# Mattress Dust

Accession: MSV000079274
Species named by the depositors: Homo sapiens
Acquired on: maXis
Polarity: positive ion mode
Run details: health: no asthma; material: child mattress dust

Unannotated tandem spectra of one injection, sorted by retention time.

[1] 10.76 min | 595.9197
569.314, 247
525.286, 154
513.368, 146
507.276, 191
487.328, 151
485.347, 126
421.236, 211
377.211, 362
333.190, 275
331.181, 169
311.293, 217
289.160, 237
265.162, 177
232.129, 154
221.138, 280
188.103, 203
177.111, 1000
166.091, 327
144.077, 684
133.086, 872
102.068, 141

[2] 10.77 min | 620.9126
620.911, 1000
613.335, 27
595.328, 24
485.386, 33
377.216, 37
333.189, 29
221.139, 32
188.104, 35
177.111, 58
166.089, 25
144.078, 78
133.088, 47

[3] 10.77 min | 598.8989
598.898, 1000
569.314, 27
499.359, 26
421.243, 17
377.211, 37
375.207, 16
333.187, 27
289.161, 16
221.137, 19
188.103, 21
177.114, 64
166.088, 35
144.076, 64
133.085, 81
124.081, 14
117.092, 17

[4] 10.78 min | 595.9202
569.313, 179
515.355, 110
463.250, 116
457.319, 199
443.298, 112
441.334, 117
427.302, 152
421.243, 255
419.226, 149
391.190, 143
378.219, 116
377.214, 201
375.200, 171
334.192, 123
333.186, 276
331.176, 116
289.161, 259
221.139, 248
188.103, 167
177.113, 585
166.091, 451
144.077, 453
133.086, 1000
124.081, 138
102.067, 149

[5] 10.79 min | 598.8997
598.899, 1000
570.311, 19
569.307, 25
421.239, 26
419.225, 16
377.212, 37
333.187, 27
289.162, 19
221.139, 17
188.104, 24
177.111, 45
166.089, 17
144.079, 75
133.086, 55
111.114, 21

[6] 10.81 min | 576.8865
576.887, 1000
569.310, 27
525.286, 30
435.217, 14
427.300, 14
421.247, 25
378.221, 16
377.214, 24
375.195, 13
333.188, 19
289.163, 19
287.150, 18
188.100, 21
177.113, 23
166.092, 49
144.076, 42
134.088, 18
133.087, 62
102.070, 16

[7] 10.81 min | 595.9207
421.244, 459
377.221, 413
333.192, 290
221.137, 246
210.115, 494
188.105, 292
178.112, 371
177.112, 698
166.089, 283
144.078, 842
133.087, 1000
102.067, 355

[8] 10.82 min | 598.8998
598.899, 1000
377.214, 68
177.116, 97
166.089, 88
144.077, 54
133.087, 83

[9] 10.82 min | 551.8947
526.283, 180
525.286, 342
465.265, 218
463.257, 294
421.241, 371
377.214, 435
333.190, 366
289.164, 188
221.141, 314
188.103, 329
177.112, 1000
166.091, 545
155.101, 215
144.077, 787
133.087, 946

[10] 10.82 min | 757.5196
757.516, 1000
737.505, 41
679.465, 50
622.424, 40
621.422, 52
576.887, 51
576.381, 78
564.374, 26
563.377, 96
562.368, 24
545.365, 21
505.334, 78
447.296, 73
429.277, 26
389.249, 71
233.175, 49
215.146, 21
184.074, 149
175.132, 51
157.102, 42
117.092, 29

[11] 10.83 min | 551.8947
529.380, 156
526.290, 194
525.292, 330
499.367, 119
485.357, 122
481.263, 134
465.266, 121
463.255, 173
455.337, 125
421.245, 154
419.221, 273
377.217, 296
333.189, 392
331.178, 128
289.164, 166
221.140, 173
199.095, 140
188.104, 453
177.114, 657
166.091, 555
155.101, 191
144.077, 762
133.086, 1000

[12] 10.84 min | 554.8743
554.874, 1000
526.294, 20
525.288, 25
421.239, 28
378.212, 16
377.212, 30
333.186, 36
221.140, 22
188.105, 16
178.118, 17
177.113, 67
166.093, 39
144.076, 47
134.093, 17
133.087, 37

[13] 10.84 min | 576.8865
576.886, 1000
569.312, 51
333.186, 29
188.104, 35
177.113, 36
166.089, 45
144.075, 39
133.086, 57

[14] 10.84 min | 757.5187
757.517, 1000
737.500, 30
679.465, 42
622.422, 15
621.415, 45
619.400, 17
576.390, 19
563.375, 69
506.336, 21
505.334, 60
503.319, 16
448.301, 21
447.293, 60
389.252, 62
331.209, 27
233.172, 18
215.141, 20
186.123, 30
184.075, 105
175.132, 36
157.100, 31
117.091, 36

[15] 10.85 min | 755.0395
738.494, 195
737.504, 413
679.458, 449
622.426, 269
621.416, 729
564.383, 347
563.377, 990
507.338, 188
506.336, 251
505.335, 572
503.326, 163
449.314, 165
448.300, 358
447.296, 1000
390.258, 261
389.250, 842
371.244, 193
331.215, 288
313.200, 347
291.217, 183
273.170, 162
255.152, 189
233.175, 379
215.148, 229
206.138, 196
186.124, 237
184.074, 349
177.116, 197
175.134, 615
157.107, 287
117.092, 615

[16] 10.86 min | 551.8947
525.286, 238
513.376, 130
499.360, 123
481.260, 186
457.321, 121
443.301, 127
421.240, 299
419.223, 167
377.214, 570
375.197, 146
333.189, 234
221.139, 294
210.115, 130
188.105, 252
177.113, 856
166.090, 484
146.091, 126
144.077, 839
133.086, 1000
131.074, 140
124.080, 173

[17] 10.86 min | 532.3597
532.358, 1000
529.391, 12
526.296, 14
525.290, 45
499.359, 14
487.321, 13
482.263, 14
481.261, 28
421.242, 17
395.220, 12
377.212, 41
375.198, 13
333.188, 20
221.138, 17
210.120, 23
188.104, 23
177.111, 58
166.090, 41
144.077, 64
133.086, 55

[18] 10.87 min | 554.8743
554.873, 1000
525.292, 30
377.211, 36
333.192, 31
221.139, 25
178.120, 26
177.113, 42
166.092, 45
144.077, 53
133.087, 60

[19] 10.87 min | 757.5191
757.517, 1000
737.500, 53
680.470, 25
679.457, 48
661.448, 19
622.418, 20
621.416, 86
564.387, 27
563.378, 67
506.331, 22
505.332, 87
448.298, 21
447.295, 71
445.282, 23
429.281, 19
390.250, 21
389.252, 77
331.209, 17
313.200, 22
186.125, 35
184.073, 88
175.135, 31
117.091, 51

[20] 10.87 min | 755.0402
738.510, 213
737.505, 472
680.462, 169
679.461, 580
622.427, 192
621.421, 587
564.386, 266
563.376, 652
561.350, 238
506.339, 378
505.339, 1000
503.317, 353
448.293, 260
447.295, 962
445.279, 191
390.260, 171
389.250, 825
371.236, 271
331.212, 595
313.198, 256
273.187, 159
244.167, 183
233.175, 408
186.125, 619
184.072, 413
175.133, 483
157.121, 427
157.106, 304
117.093, 753
115.074, 213

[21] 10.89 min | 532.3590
532.358, 1000
526.290, 20
525.288, 43
513.372, 14
481.263, 15
463.252, 13
421.246, 29
377.214, 40
333.188, 25
221.137, 17
199.101, 20
188.104, 17
177.113, 53
166.090, 37
144.076, 41
133.086, 58

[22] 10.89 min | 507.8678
481.265, 432
437.236, 210
421.236, 448
377.215, 254
333.191, 244
289.166, 222
221.140, 400
210.119, 240
188.104, 224
177.113, 484
166.092, 320
144.077, 636
133.086, 1000

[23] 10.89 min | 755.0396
753.498, 226
737.494, 474
680.458, 229
679.460, 630
622.413, 180
621.420, 808
564.384, 277
563.374, 540
561.359, 212
506.340, 394
505.336, 925
503.314, 209
487.332, 428
448.302, 193
447.293, 1000
390.251, 193
389.252, 810
371.239, 204
331.212, 526
313.195, 231
233.177, 423
215.142, 229
186.126, 493
184.074, 344
177.120, 322
175.134, 450
157.122, 300
157.103, 289
117.091, 527
115.077, 281

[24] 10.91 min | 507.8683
481.266, 455
465.261, 165
457.311, 122
437.238, 175
435.219, 130
421.242, 156
419.227, 156
377.216, 373
375.196, 173
333.190, 300
221.138, 240
188.105, 294
178.116, 124
177.113, 696
166.092, 513
144.077, 470
133.087, 1000
131.074, 143

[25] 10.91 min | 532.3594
532.359, 1000
525.291, 55
481.259, 58
377.212, 86
333.186, 36
177.112, 92
166.090, 71
144.077, 50
133.090, 53

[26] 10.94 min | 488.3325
488.332, 1000
481.259, 123
421.241, 67
377.210, 60
375.200, 68
333.200, 44
177.115, 56
166.087, 67
144.078, 82
133.087, 98

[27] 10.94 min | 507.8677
481.258, 433
463.251, 384
437.232, 449
421.238, 536
419.221, 440
377.217, 566
333.188, 489
188.100, 492
177.114, 873
166.091, 486
144.078, 901
133.086, 1000

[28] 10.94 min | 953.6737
953.674, 1000
950.730, 13
178.115, 14
177.111, 19
133.086, 26

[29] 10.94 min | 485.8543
483.365, 330
482.258, 433
481.259, 1000
421.237, 317
377.213, 599
375.197, 306
333.187, 311
221.142, 515
177.112, 528
166.092, 493
144.078, 916
133.085, 612

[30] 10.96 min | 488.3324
488.330, 1000
482.265, 90
481.259, 136
144.077, 116
133.088, 97
